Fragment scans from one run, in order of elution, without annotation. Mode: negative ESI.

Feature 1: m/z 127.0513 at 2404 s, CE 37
126.905	100

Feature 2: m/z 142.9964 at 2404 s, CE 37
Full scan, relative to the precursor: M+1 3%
58.860	8
72.137	31
75.009	100
88.929	10

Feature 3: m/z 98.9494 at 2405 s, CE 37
57.335	2
72.607	3
82.954	3
87.048	2
98.949	100

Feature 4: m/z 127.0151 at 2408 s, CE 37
126.905	100

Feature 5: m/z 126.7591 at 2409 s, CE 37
126.905	100

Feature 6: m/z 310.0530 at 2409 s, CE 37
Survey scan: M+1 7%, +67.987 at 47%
70.987	100
102.056	15
110.975	14
174.078	23

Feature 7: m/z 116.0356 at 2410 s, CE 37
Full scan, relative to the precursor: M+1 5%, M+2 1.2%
72.079	100
91.899	48

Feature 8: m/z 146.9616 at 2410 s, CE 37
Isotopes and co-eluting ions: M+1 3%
62.518	100
74.709	97
75.971	98
127.499	98

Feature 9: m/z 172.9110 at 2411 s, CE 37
75.009	100
76.970	2
128.946	2
154.948	39

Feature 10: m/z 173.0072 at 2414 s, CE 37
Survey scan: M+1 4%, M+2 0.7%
75.009	100
153.166	2
154.948	52

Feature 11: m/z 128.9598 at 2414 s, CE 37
51.592	73
67.802	84
72.674	100

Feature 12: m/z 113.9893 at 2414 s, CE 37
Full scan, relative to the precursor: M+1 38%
78.774	100

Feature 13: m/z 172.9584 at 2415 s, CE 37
75.009	100
99.980	2
121.998	2
154.948	54
172.959	9

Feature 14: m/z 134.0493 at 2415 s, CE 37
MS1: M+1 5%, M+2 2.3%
54.152	4
54.329	4
60.250	4
60.253	4
107.037	20
134.048	100

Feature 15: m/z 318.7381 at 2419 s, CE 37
70.981	36
97.389	8
126.906	12
129.350	5
216.574	5
318.738	100

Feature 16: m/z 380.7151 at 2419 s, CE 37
126.905	100
200.886	5
315.040	6
380.718	9

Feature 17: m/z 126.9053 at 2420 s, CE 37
126.905	100

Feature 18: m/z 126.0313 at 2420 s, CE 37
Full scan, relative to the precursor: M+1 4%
53.426	100
79.735	85
81.991	80
115.842	95
126.030	82

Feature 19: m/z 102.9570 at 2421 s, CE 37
73.311	100
87.550	85
98.799	81

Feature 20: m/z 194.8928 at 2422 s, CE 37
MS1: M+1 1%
126.905	100
194.893	2

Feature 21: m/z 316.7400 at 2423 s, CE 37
54.002	2
66.904	2
74.005	2
88.909	3
112.986	14
126.905	27
163.191	2
221.038	2
316.740	100

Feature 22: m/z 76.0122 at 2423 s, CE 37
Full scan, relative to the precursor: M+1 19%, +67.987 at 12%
57.125	23
74.435	24
76.012	100

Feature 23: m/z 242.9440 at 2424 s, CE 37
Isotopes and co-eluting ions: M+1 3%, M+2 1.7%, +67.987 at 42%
53.083	6
69.928	6
118.966	13
146.962	46
174.957	100

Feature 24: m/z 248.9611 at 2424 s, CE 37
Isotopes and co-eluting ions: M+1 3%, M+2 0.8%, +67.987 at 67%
73.019	16
112.986	100

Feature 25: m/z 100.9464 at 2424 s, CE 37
67.588	6
86.822	6
90.673	8
100.946	100

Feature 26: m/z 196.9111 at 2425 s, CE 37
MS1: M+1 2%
59.054	4
98.950	4
114.032	4
126.905	100
196.912	10

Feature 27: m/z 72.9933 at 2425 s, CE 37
50.176	83
54.074	95
59.533	100
61.357	90
72.993	92

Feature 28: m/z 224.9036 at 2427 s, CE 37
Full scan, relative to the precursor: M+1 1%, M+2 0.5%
71.889	1
71.893	2
126.905	100
224.904	4

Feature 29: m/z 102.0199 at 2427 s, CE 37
56.444	82
97.341	79
102.020	100

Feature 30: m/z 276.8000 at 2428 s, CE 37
52.793	3
61.724	3
71.477	9
73.073	2
77.500	2
111.777	3
114.654	2
123.529	2
126.905	100
276.800	87

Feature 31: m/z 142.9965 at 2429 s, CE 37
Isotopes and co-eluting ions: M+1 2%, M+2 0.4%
53.965	12
55.999	10
75.009	100
121.050	11

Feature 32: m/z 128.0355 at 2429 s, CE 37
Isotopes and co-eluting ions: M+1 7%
61.619	9
70.016	10
75.184	9
128.036	100

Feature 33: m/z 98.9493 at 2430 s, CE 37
60.977	2
73.073	3
82.954	3
98.949	100

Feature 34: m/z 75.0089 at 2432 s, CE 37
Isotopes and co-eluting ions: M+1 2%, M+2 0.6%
72.993	7
75.009	100

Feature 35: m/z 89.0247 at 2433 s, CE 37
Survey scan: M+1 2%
50.310	14
72.402	19
72.405	23
73.453	16
79.999	14
89.025	100

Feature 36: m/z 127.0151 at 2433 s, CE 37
126.905	100

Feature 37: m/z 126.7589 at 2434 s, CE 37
126.905	100

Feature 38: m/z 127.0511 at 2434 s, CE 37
126.905	100

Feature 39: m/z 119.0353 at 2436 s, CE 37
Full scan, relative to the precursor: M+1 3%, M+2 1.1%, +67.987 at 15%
71.379	66
72.562	100
72.993	92
75.976	72
119.035	64

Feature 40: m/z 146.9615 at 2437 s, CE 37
133.338	100
135.061	83

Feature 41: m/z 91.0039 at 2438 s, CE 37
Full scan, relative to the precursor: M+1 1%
67.805	46
72.118	55
72.122	100

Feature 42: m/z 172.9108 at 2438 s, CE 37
75.009	100
81.095	2
122.160	2
154.948	47

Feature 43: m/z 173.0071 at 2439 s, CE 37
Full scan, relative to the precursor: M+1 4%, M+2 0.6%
75.009	100
154.948	51
162.179	2

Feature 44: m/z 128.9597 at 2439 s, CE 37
50.176	51
55.209	52
56.547	58
72.677	100
88.543	48
118.030	48

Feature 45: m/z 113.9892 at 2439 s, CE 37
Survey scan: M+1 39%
101.950	100
104.279	93

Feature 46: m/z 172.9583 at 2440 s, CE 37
75.009	100
93.032	2
154.948	51
172.959	5

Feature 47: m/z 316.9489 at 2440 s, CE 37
60.065	10
111.848	10
112.986	85
126.905	100
190.860	10
233.752	8

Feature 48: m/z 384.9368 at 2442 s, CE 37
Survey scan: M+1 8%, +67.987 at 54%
51.011	15
82.084	16
112.986	100
167.202	16
325.300	15

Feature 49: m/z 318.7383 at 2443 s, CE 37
87.974	5
123.028	5
126.905	23
318.738	100

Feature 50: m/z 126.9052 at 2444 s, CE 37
70.980	1
126.905	100

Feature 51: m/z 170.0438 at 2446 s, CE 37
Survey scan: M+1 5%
54.979	10
55.129	10
102.056	100
107.754	11
131.705	10
157.515	11

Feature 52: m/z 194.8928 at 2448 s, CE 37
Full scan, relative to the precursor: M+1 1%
71.251	6
126.905	100
194.893	5

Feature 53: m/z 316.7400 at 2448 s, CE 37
51.525	3
112.986	14
126.905	25
159.415	3
316.740	100

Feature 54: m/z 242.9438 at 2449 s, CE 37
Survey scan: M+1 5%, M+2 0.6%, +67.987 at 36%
95.100	7
118.967	31
146.962	67
170.030	7
174.957	100

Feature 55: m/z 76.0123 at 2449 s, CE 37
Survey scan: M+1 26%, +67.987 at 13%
50.318	36
54.243	37
54.280	41
54.827	35
58.064	35
58.353	39
58.742	33
62.861	37
64.202	44
66.155	38
66.241	36
68.485	34
69.498	44
71.084	33
71.877	42
72.551	35
74.452	38
76.012	100

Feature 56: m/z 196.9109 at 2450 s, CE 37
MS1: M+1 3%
66.475	3
72.571	4
112.440	4
126.905	100
138.739	4
196.911	17

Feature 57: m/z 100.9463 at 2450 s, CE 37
52.546	7
56.105	8
56.789	6
59.972	6
87.228	8
100.946	100

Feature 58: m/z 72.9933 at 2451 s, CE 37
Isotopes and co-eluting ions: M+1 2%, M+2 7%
57.356	93
66.974	100

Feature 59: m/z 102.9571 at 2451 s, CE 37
56.661	100
93.418	88

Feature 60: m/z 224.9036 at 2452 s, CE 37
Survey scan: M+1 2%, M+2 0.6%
72.985	1
126.905	100
158.909	1
224.904	2

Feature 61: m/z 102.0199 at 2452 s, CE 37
51.508	82
53.625	83
83.543	84
85.057	100
86.275	81
90.004	90

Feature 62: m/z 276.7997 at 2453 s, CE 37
71.477	5
71.480	6
97.389	3
100.269	3
106.337	2
111.371	3
113.592	2
126.905	100
157.442	3
161.064	2
187.419	3
276.800	78

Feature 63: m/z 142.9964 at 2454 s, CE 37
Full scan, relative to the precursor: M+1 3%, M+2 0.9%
57.673	7
60.792	7
72.387	13
75.009	100
110.802	8
129.924	8

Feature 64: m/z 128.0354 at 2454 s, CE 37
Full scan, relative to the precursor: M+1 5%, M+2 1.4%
72.660	26
111.173	19
128.036	100

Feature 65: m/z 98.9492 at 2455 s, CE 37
55.624	2
73.073	3
82.954	4
98.949	100

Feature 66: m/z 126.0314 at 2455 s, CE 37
50.320	100
62.224	87
69.042	93
81.248	93

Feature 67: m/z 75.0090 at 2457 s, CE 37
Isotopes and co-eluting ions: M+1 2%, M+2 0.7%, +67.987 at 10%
71.739	1
72.993	8
75.009	100

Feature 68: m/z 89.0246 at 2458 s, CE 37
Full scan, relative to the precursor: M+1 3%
64.296	17
72.403	30
80.378	17
89.025	100

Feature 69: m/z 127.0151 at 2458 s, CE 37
126.905	100

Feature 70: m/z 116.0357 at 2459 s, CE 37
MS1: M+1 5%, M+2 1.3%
62.887	82
72.625	100
81.714	82
88.786	76

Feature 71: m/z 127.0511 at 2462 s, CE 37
126.905	100

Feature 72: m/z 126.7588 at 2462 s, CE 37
126.905	100
127.050	1

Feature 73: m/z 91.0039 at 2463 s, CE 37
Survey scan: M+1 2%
65.386	100
67.980	80
69.189	81
73.493	72
76.841	94
89.267	72

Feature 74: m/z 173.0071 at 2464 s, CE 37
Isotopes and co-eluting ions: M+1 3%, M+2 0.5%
54.911	2
75.009	100
76.970	2
92.928	2
122.077	2
154.948	53

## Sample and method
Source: Mus musculus
Instrument: Thermo Q Exactive Plus Orbitrap
Study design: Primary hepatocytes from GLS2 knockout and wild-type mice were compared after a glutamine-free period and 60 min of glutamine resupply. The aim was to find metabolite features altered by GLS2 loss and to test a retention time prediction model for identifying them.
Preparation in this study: Hepatocytes extracted on dry ice with 80:20 methanol:water, dried, reconstituted in acetonitrile:methanol:water; mixed mode HILICpak VT50 2D column, Q Exactive Plus, negative ESI, full MS 65-975 m/z.
This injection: time: 60 min after glutamine; material: primary hepatocytes; genotype: wild type; treatment: 5 mM glutamine resupply after glutamine-free medium
Study: GLS2KO vs WT mouse hepatocytes
